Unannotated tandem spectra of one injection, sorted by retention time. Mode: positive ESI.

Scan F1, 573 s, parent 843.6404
(59.0621) 40
(184.0744) 52
(510.4654) 18
(522.5231) 33
(524.4764) 36
(543.4304) 14
(545.4366) 38
(546.4443) 34
(546.4637) 17
(547.4653) 53
(548.4587) 22
(597.4975) 15
(599.4902) 28
(600.4901) 34
(783.5605) 27
(785.5783) 66
(785.6144) 18
(808.7621) 16
(826.6788) 58
(826.7425) 23
(826.7711) 66
(843.6461) 999

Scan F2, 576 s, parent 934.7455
(184.0716) 16
(337.2756) 22
(613.4842) 45
(615.4961) 22
(623.5002) 320
(625.5157) 121
(637.4765) 17
(917.7137) 83
(934.7446) 999

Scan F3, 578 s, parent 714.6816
(59.0635) 87
(59.0692) 15
(283.2510) 39
(369.3419) 100
(369.3583) 85
(411.3438) 59
(412.3405) 47
(412.3648) 39
(413.3513) 35
(439.3735) 24
(440.3741) 65
(441.3162) 117
(467.4119) 37
(523.4740) 13
(599.4805) 28
(599.4923) 71
(609.5773) 100
(616.5103) 29
(679.6011) 45
(696.7073) 31
(697.6706) 46
(714.6887) 999

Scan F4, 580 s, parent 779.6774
(59.0618) 36
(221.0502) 77
(222.0481) 54
(473.3157) 56
(473.3474) 24
(474.3239) 73
(482.4243) 37
(490.3322) 30
(491.3351) 39
(492.3417) 52
(493.4062) 26
(536.4753) 27
(576.5063) 40
(732.5754) 24
(743.4636) 55
(744.6198) 548
(762.6223) 79
(762.6431) 105
(779.6691) 999

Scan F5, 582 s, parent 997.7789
(195.0363) 73
(289.2849) 40
(429.3760) 181
(445.3650) 999
(446.3680) 136
(503.4186) 222
(915.7074) 221
(921.7100) 63
(937.6015) 49
(939.7018) 93
(997.7767) 908

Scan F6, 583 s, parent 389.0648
(116.9679) 249
(195.0359) 999
(371.0544) 218
(389.0665) 96

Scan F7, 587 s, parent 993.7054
(116.9660) 59
(195.0357) 960
(648.4965) 45
(848.6755) 118
(921.7469) 53
(993.7158) 999

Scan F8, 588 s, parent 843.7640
(261.2213) 84
(543.4390) 54
(544.4456) 115
(545.4557) 531
(546.4599) 980
(547.4726) 543
(548.4750) 999
(571.4696) 234
(572.4749) 489
(573.4893) 87
(574.4899) 195
(597.4868) 323
(598.4910) 802
(599.5004) 152
(600.5050) 367
(602.5206) 52
(808.6841) 145
(826.6974) 901

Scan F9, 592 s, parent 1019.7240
(116.9678) 40
(195.0351) 829
(825.6575) 70
(873.6913) 45
(899.7040) 61
(899.7336) 46
(1019.7162) 999

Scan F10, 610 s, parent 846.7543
(237.2215) 48
(263.2371) 118
(547.4672) 798
(549.4830) 999
(573.4827) 821
(575.4981) 871
(577.5125) 42
(601.5142) 768
(603.5296) 96
(811.7125) 86
(829.7224) 451
(844.0338) 80
(846.7467) 594

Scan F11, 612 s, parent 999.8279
(116.9670) 81
(144.1019) 123
(171.1503) 82
(195.0359) 999
(196.0398) 283
(575.5093) 46
(652.5320) 155
(677.5500) 76
(678.5510) 116
(702.5422) 114
(851.6996) 187
(878.7134) 225
(878.7412) 83
(917.6865) 42
(939.7541) 82
(982.7901) 165

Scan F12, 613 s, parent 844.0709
(149.1377) 96
(184.0681) 106
(261.2151) 63
(509.4623) 221
(545.4717) 92
(547.4679) 999
(549.4853) 276
(573.4723) 141
(573.4892) 188
(576.5079) 47
(599.5158) 432
(786.6179) 82
(827.6967) 56

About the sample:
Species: Homo sapiens
Method: positive mode QTOF
Clinical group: bipolar disorder (type I)
Material: fasted plasma
Data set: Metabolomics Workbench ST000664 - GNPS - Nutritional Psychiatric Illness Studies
